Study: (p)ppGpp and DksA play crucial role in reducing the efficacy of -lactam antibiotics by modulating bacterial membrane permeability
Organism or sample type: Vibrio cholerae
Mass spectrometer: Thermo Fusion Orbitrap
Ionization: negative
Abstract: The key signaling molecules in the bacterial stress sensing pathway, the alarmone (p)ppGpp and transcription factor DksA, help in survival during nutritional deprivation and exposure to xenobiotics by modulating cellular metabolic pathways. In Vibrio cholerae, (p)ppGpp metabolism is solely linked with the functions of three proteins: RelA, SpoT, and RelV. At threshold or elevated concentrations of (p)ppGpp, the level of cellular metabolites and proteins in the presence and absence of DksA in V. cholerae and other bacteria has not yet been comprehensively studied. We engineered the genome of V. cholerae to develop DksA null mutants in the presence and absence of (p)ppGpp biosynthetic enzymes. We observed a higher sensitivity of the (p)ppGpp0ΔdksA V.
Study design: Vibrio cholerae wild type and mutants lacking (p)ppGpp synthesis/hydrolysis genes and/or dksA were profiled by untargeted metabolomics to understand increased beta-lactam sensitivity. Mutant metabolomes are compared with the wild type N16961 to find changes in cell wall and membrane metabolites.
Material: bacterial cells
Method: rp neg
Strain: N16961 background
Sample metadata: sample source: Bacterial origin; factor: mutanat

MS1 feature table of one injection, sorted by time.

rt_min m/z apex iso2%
5.92 341.0215 7.7e4 -
6.04 183.0662 8.2e4 -
6.04 119.9468 6.6e4 -
6.07 784.1504 1.2e5 -
6.10 221.9469 7.9e4 -
6.10 146.9385 5.6e4 -
6.13 344.1829 7.5e4 -
6.16 129.0556 6.8e4 -
6.16 111.0198 4.9e4 -
6.25 165.0192 5.8e4 -
6.52 91.0035 5.2e6 -
6.52 158.9784 8.1e4 -
6.52 121.0293 4.1e4 -
6.54 119.9468 7.4e4 -
6.54 93.0077 5.3e4 -
6.60 455.0976 4.4e5 -
6.66 111.0198 4.9e4 -
6.72 243.1715 1.8e5 -
6.96 111.0198 5.1e4 -
7.02 87.0086 6.9e4 -
7.13 421.1368 1.0e5 -
7.13 93.0077 5.2e4 -
7.13 375.1313 4.6e4 -
7.16 401.2409 5.0e4 -
7.22 131.0712 4.8e4 -
7.34 111.0198 4.7e4 -
7.40 191.9462 5.5e4 -
7.46 186.1135 1.0e5 -
7.52 130.9440 5.1e4 -
7.64 259.0012 8.4e4 -
7.67 146.9658 1.4e6 -
7.78 173.0818 1.7e5 -
7.81 514.3248 5.9e4 -
7.87 174.9560 3.2e5 -
7.90 244.9855 1.1e5 -
7.90 171.0662 7.1e4 -
7.90 180.9893 6.5e4 -
8.08 291.0075 1.1e5 -
8.11 276.9918 1.4e5 -
8.11 485.2044 4.7e4 -
